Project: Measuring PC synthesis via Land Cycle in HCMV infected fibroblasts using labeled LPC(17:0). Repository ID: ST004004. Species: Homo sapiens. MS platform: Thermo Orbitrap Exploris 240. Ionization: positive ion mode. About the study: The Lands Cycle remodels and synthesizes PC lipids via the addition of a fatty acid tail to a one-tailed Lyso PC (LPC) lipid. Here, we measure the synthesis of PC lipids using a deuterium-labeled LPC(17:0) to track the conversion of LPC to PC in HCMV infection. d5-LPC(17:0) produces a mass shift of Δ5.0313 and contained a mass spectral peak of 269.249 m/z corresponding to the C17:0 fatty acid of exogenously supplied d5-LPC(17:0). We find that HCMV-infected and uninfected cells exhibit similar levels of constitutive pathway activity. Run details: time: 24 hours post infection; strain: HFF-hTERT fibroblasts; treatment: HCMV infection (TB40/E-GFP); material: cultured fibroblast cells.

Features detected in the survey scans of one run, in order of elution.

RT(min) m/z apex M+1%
6.04 391.2132 1.2e5 -
6.04 593.5979 8.8e4 -
6.04 431.2897 7.3e4 -
6.04 621.6286 6.5e4 -
6.04 397.4152 6.3e4 -
6.04 751.6021 5.5e4 -
6.04 425.4466 5.1e4 -
6.06 321.3151 4.2e5 26
6.06 911.7492 2.0e5 64
6.06 616.4628 1.4e5 36
6.06 878.7796 1.3e5 42
6.06 523.2992 9.8e4 -
6.06 590.4332 9.3e4 46
6.06 576.4175 5.2e4 -
6.06 490.4100 5.1e4 -
6.06 296.2947 5.1e4 -
6.06 558.4207 5.0e4 -
6.06 219.0390 4.9e4 -
6.07 209.1172 3.2e5 -
6.07 585.4834 2.0e5 31
6.07 385.3466 1.2e5 29
6.07 648.4054 6.9e4 -
6.07 663.4534 6.7e4 64
6.07 490.4185 5.2e4 -
6.07 614.4987 4.6e4 -
6.09 579.4018 5.1e5 35
6.09 640.5506 2.3e5 40
6.09 425.3389 1.5e5 -
6.09 953.7038 1.5e5 83
6.09 631.4153 1.4e5 44
6.09 792.5740 1.1e5 49
6.09 1103.8669 7.9e4 65
6.09 426.3425 7.9e4 -
6.09 367.3358 6.6e4 -
6.09 791.5618 5.0e4 -
6.09 772.5477 4.8e4 -
6.09 824.5419 4.7e4 -
6.10 425.3624 4.1e5 34
6.10 1189.7169 2.6e5 50
6.10 931.7175 2.5e5 -
6.10 541.4458 1.8e5 38
6.10 776.5793 1.5e5 49
6.10 969.7911 1.3e5 51
6.10 818.5898 1.0e5 37
6.11 1167.7349 3.7e5 50
6.11 464.2642 8.0e4 -
6.13 489.3127 3.5e5 -
6.13 812.5414 7.9e4 67
6.13 673.5274 6.8e4 -
6.13 606.4491 4.9e4 -
6.14 817.4982 8.1e4 -
6.14 399.2636 7.1e4 -
6.14 371.1012 6.8e4 -
6.14 775.5669 6.0e4 -
6.14 748.5482 5.4e4 -
6.14 769.4985 4.6e4 -
6.15 1027.8326 6.0e4 -
6.17 887.6917 3.3e5 53
6.17 934.6386 1.8e5 64
6.18 1227.7573 2.8e5 57
6.18 1249.7391 2.0e5 82
6.20 1169.7508 2.3e5 62
6.20 521.4393 2.1e5 19
6.20 506.4203 1.2e5 33
6.20 1191.7326 1.2e5 75
6.20 544.4571 7.7e4 -
6.20 532.4360 6.3e4 46
6.20 1213.7151 5.4e4 -
6.21 838.5580 5.0e5 57
6.21 843.5134 4.1e5 51
6.21 865.4953 1.9e5 52
6.21 821.5320 1.5e5 60
6.21 442.3009 1.3e5 -
6.21 679.5979 1.0e5 53
6.21 385.2738 9.1e4 -
6.21 806.5901 6.8e4 58
6.22 850.2498 4.0e5 69
6.22 523.3395 6.1e4 -
6.22 445.3055 5.6e4 -
6.22 811.6212 4.8e4 53
6.22 803.5216 4.7e4 -
6.24 520.4360 5.2e5 -
6.24 843.6657 3.0e5 35
6.24 774.5636 9.5e4 -
6.24 478.4100 7.9e4 -
6.25 507.3655 4.1e5 31
6.25 209.1171 2.6e5 -
6.25 1040.6717 1.5e5 73
6.25 268.2998 1.1e5 -
6.25 790.5585 8.9e4 -
6.25 1062.6537 7.2e4 72
6.25 795.5139 6.0e4 45
6.26 441.2975 4.4e5 -
6.26 1181.7508 1.6e5 57
6.26 367.3763 1.0e5 -
6.26 1203.7328 1.0e5 57
6.28 716.2286 1.2e5 55
6.28 783.5140 1.1e5 41
6.28 814.5580 5.2e4 -
6.29 341.2685 2.3e5 21
6.29 826.5583 1.9e5 -
6.29 831.5139 1.4e5 64
6.29 717.5537 6.3e4 43
6.29 805.4956 6.1e4 -
6.29 812.5560 5.8e4 -
6.29 853.4951 5.5e4 64
6.30 840.5744 1.0e5 -
6.30 893.5138 6.6e4 89
6.30 778.5588 6.4e4 49
6.30 869.5291 6.3e4 -
6.30 504.4258 5.6e4 42
6.30 581.4539 5.4e4 -
6.30 453.3938 4.9e4 -
6.32 799.6400 1.8e5 60
6.32 888.5584 1.0e5 37
6.32 864.5738 7.1e4 45
6.32 800.5791 6.5e4 -
6.32 575.5033 4.7e4 -
6.33 876.5583 1.0e5 54
6.33 881.5136 8.5e4 -
6.33 599.5033 7.9e4 -
6.35 1090.6662 1.5e5 63
6.35 1006.6663 9.4e4 -
6.35 1072.6558 7.3e4 -
6.35 313.2736 5.5e4 -
6.35 1104.6171 5.2e4 -
6.36 721.6449 2.6e5 45
6.36 771.5137 1.6e5 57
6.36 1263.7551 9.2e4 -
6.36 1241.7723 8.4e4 84
6.36 749.5320 7.6e4 46
6.36 1183.7666 7.5e4 84
6.36 766.5585 6.7e4 45
6.36 1205.7488 6.6e4 -
6.36 793.4960 5.8e4 -
6.36 471.4045 4.9e4 -
6.37 395.3495 2.0e5 -
6.37 1003.7756 8.5e4 51
6.37 373.3676 7.6e4 -
6.39 697.5250 1.8e5 53
6.39 433.3312 1.3e5 -
6.39 488.3947 6.9e4 -
6.39 455.3133 6.5e4 -
6.39 816.5742 4.9e4 48
6.40 845.5139 1.2e5 40
6.40 563.5032 9.6e4 -
6.40 867.4954 4.7e4 -
6.41 902.5739 3.3e5 64
6.41 907.5292 3.0e5 51
6.41 625.5188 1.8e5 36
6.41 755.6135 1.1e5 34
6.41 929.5112 1.1e5 47
6.41 885.5477 1.0e5 67
6.41 840.5581 6.4e4 -
6.41 564.5067 5.9e4 -
6.41 536.5036 5.7e4 -
6.43 823.5314 4.7e4 -
6.44 209.1171 2.6e5 -
6.44 819.5114 2.2e5 58
6.44 421.3653 1.1e5 -
6.44 578.4989 7.7e4 -
6.44 534.4517 7.5e4 37
6.44 759.5138 6.1e4 -
6.46 339.2893 3.7e5 22
6.46 792.5743 3.4e5 48
6.46 775.5477 2.3e5 46
6.46 959.7494 1.5e5 67
6.46 757.5377 8.0e4 -
6.46 887.4985 6.0e4 -
6.46 437.3602 5.2e4 -
6.48 366.3730 3.9e5 -
6.48 1026.6923 2.8e5 48
6.48 1048.6745 1.5e5 60
6.48 919.5303 1.5e5 66
6.48 941.5115 6.0e4 80
6.48 1265.7706 6.0e4 84
6.48 690.5068 5.0e4 51
6.50 914.5739 2.4e5 52
6.50 801.5523 1.1e5 46
6.50 637.5188 1.0e5 56
6.50 1244.7923 6.6e4 -
6.50 562.5192 5.7e4 -
6.51 884.6056 4.7e5 52
6.51 678.5064 3.8e5 39
6.51 723.5408 2.6e5 45
6.51 640.5873 1.9e5 35
6.51 900.5609 1.4e5 59
6.51 985.4990 1.2e5 54
6.51 866.5740 9.3e4 51
6.51 240.2685 8.6e4 -
6.51 979.4820 6.0e4 -
6.52 924.2684 2.7e5 81
6.52 463.3782 2.0e5 25
6.52 536.5036 1.2e5 20
6.52 871.5294 1.1e5 46
6.52 702.5063 1.0e5 55
6.52 589.5189 8.9e4 46
6.52 975.6717 8.5e4 -
6.52 618.5503 8.1e4 -
6.52 974.6682 7.5e4 -
